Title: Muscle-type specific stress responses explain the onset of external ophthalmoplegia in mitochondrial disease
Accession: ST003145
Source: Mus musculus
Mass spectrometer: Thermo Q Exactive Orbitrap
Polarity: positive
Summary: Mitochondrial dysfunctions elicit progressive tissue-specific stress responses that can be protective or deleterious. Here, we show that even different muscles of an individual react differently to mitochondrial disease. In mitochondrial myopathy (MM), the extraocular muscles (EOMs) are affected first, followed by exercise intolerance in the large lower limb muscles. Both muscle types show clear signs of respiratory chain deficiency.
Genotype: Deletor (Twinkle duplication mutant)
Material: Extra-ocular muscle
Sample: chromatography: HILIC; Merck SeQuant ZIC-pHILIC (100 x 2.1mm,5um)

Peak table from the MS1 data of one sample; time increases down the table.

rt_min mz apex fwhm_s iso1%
8.75 172.169 9.0e4 41 -
8.75 113.048 8.7e4 11 -
8.77 282.049 7.5e5 14 12
8.77 329.005 4.6e5 81 12
8.77 188.128 4.0e5 20 -
8.77 178.107 3.9e5 16 -
8.77 146.980 3.9e5 74 -
8.77 129.102 3.8e5 16 -
8.77 204.134 2.4e5 19 -
8.77 456.183 1.7e5 18 -
8.77 206.139 1.1e5 23 -
8.77 229.166 9.6e4 8 -
8.79 266.075 6.9e5 16 12
8.79 104.074 1.5e5 14 -
8.79 113.035 1.3e5 16 -
8.79 184.170 1.2e5 36 -
8.79 172.133 1.2e5 18 -
8.81 104.067 1.9e5 13 -
8.81 212.149 1.0e5 29 -
8.81 217.155 9.6e4 29 -
8.83 104.075 9.5e4 8 -
8.83 105.068 8.3e4 14 -
8.83 172.152 8.2e4 9 -
8.85 367.143 2.8e5 15 28
8.85 240.142 2.4e5 72 -
8.85 265.138 2.4e5 14 -
8.85 258.108 1.8e5 15 -
8.85 189.123 1.5e5 18 -
8.85 294.181 8.8e4 19 -
8.85 423.182 8.2e4 49 -
8.87 114.066 1.9e6 34 -
8.87 99.080 6.6e5 6 -
8.87 192.159 4.7e5 5 -
8.87 186.076 1.9e5 25 -
8.87 268.104 1.8e5 5 -
8.87 322.187 1.8e5 19 -
8.87 144.102 1.8e5 11 -
8.87 149.100 1.2e5 36 -
8.87 246.206 9.9e4 13 -
8.87 76.076 8.8e4 9 -
8.87 284.197 8.5e4 14 -
8.89 118.081 5.3e5 14 -
8.89 203.139 2.8e5 12 -
8.89 228.232 1.3e5 55 -
8.89 243.134 1.2e5 22 -
8.89 302.196 1.1e5 12 -
8.89 358.143 1.1e5 9 -
8.91 147.076 2.9e5 23 -
8.91 212.105 2.2e5 37 -
8.91 386.167 1.7e5 9 -
8.91 189.087 1.5e5 21 -
8.91 139.073 1.5e5 12 -
8.91 385.255 1.4e5 16 -
8.91 103.087 1.0e5 55 -
8.93 244.129 7.2e5 20 13
8.93 164.074 6.1e5 14 -
8.93 118.090 5.7e5 13 16
8.93 147.047 5.5e5 13 -
8.93 222.097 4.1e5 26 14
8.93 60.058 3.6e5 16 -
8.93 134.081 3.2e5 15 -
8.93 244.079 1.9e5 26 -
8.93 267.059 1.9e5 9 -
8.93 339.176 1.5e5 15 -
8.93 314.181 9.6e4 15 -
8.93 135.102 9.4e4 49 -
8.95 118.082 1.1e6 11 -
8.95 118.091 8.1e5 19 11
8.95 234.077 5.1e5 50 -
8.95 356.218 3.6e5 14 -
8.95 212.087 3.3e5 21 -
8.95 56.050 3.1e5 75 -
8.95 212.105 3.0e5 14 -
8.95 118.120 1.7e5 16 -
8.95 188.092 1.7e5 14 -
8.95 59.049 1.1e5 14 -
8.95 198.112 8.7e4 40 -
8.95 260.053 8.6e4 22 -
8.95 573.144 8.5e4 11 -
8.97 172.116 4.0e5 90 -
8.97 207.098 3.5e5 21 -
8.97 96.081 1.4e5 14 -
8.97 299.258 9.1e4 48 -
8.98 55.055 2.0e5 9 -
8.98 419.315 1.8e5 53 28
8.98 168.069 1.6e5 86 -
8.98 274.105 1.4e5 13 -
8.98 247.129 1.1e5 36 -
8.98 262.069 1.1e5 8 -
8.98 168.065 1.0e5 19 -
8.98 143.093 8.2e4 11 -
8.98 111.055 8.0e4 18 -
9.00 140.143 1.8e6 37 10
9.00 250.051 7.2e5 69 8
9.00 378.133 3.5e5 27 18
9.00 119.083 3.5e5 16 -
9.00 159.113 3.1e5 14 -
9.00 329.174 3.0e5 16 -
9.00 261.144 2.9e5 26 -
9.00 257.074 2.7e5 9 -
9.00 334.186 1.8e5 14 -
9.00 186.112 1.4e5 63 -
9.00 166.107 1.4e5 26 -
9.00 80.049 1.1e5 36 -
9.00 119.093 1.1e5 9 -
9.00 357.221 8.3e4 9 -
9.00 146.118 8.1e4 13 -
9.02 116.102 8.1e5 12 -
9.02 86.060 6.4e5 78 -
9.02 152.057 5.9e5 12 -
9.02 248.124 5.5e5 18 -
9.02 203.103 5.0e5 20 -
9.02 176.139 4.2e5 27 -
9.02 352.171 3.9e5 8 -
9.02 219.098 3.5e5 10 -
9.02 235.092 2.7e5 13 -
9.02 188.103 1.8e5 15 -
9.02 225.196 1.7e5 26 -
9.02 230.113 1.3e5 22 -
9.02 314.138 1.2e5 13 -
9.02 176.092 1.1e5 16 -
9.02 196.097 9.3e4 9 -
9.04 273.048 4.8e5 10 -
9.04 154.134 4.6e5 9 -
9.04 60.058 3.3e5 6 -
9.04 103.050 2.0e5 12 -
9.04 116.093 1.6e5 13 -
9.04 248.059 1.5e5 13 -
9.04 256.175 1.2e5 44 -
9.04 118.073 1.2e5 19 -
9.04 118.099 1.0e5 28 -
9.04 118.123 9.2e4 9 -
9.04 226.107 9.1e4 41 -
9.04 384.188 9.0e4 14 -
9.06 61.040 8.3e5 15 -
9.06 116.099 1.7e5 13 -
9.06 238.086 8.3e4 19 -
9.08 341.174 2.2e5 15 -
9.10 84.081 5.1e5 13 -
9.10 786.163 4.3e5 12 33
9.10 219.134 1.4e5 15 -
9.10 354.238 1.3e5 26 -
9.10 81.070 1.2e5 12 -
9.10 343.162 1.0e5 13 -
9.10 132.066 8.1e4 22 -
9.12 243.109 7.4e5 20 -
9.12 117.104 4.8e5 20 -
9.12 354.079 4.2e5 9 -
9.12 288.203 4.2e5 22 -
9.12 59.059 3.3e5 8 -
9.12 164.067 2.4e5 41 -
9.12 483.102 1.8e5 9 -
9.12 344.127 1.8e5 11 -
9.12 174.112 1.1e5 25 -
9.12 216.123 1.1e5 41 -
9.12 247.140 1.1e5 11 -
9.12 119.093 9.0e4 9 -
9.12 302.207 8.8e4 13 -
9.14 116.103 1.2e6 13 -
9.14 116.100 3.6e5 12 -
9.14 234.134 3.3e5 42 -
9.14 284.135 3.0e5 15 -
9.14 97.991 2.5e5 20 -
9.14 116.119 2.0e5 19 -
9.14 260.197 1.9e5 19 -
9.14 162.076 1.9e5 20 -
9.14 199.097 1.7e5 19 -
9.14 212.109 9.1e4 20 -
9.16 116.112 8.1e5 6 -
9.16 218.102 6.0e5 9 -
9.16 263.132 5.3e5 18 9
9.16 430.156 4.2e5 13 -
9.16 138.066 3.4e5 71 -
9.16 116.114 3.2e5 22 -
9.16 60.058 2.8e5 5 -
9.16 116.140 2.8e5 15 -
9.16 168.032 2.5e5 49 -
9.16 116.114 2.5e5 6 -
9.16 187.108 2.1e5 14 -
9.16 117.113 1.7e5 20 -
9.16 276.144 1.2e5 21 -
9.16 56.062 1.1e5 18 -
9.16 198.113 1.0e5 11 -
9.16 252.180 8.1e4 41 -
9.18 133.061 2.0e6 11 7
9.18 70.065 1.3e6 5 -
9.18 116.110 8.6e5 20 -
9.18 115.050 8.1e5 12 -
9.18 166.072 4.7e5 15 -
9.18 118.114 2.6e5 20 -
9.18 327.194 1.3e5 20 -
9.18 257.153 1.1e5 18 -
9.18 181.086 1.1e5 13 -
9.18 262.165 1.0e5 18 -
9.18 76.039 8.9e4 56 -
9.18 186.043 8.5e4 46 -
9.20 212.106 1.9e5 8 -
9.20 282.146 1.8e5 13 -
9.20 381.180 1.4e5 14 -
9.20 214.082 1.2e5 12 -
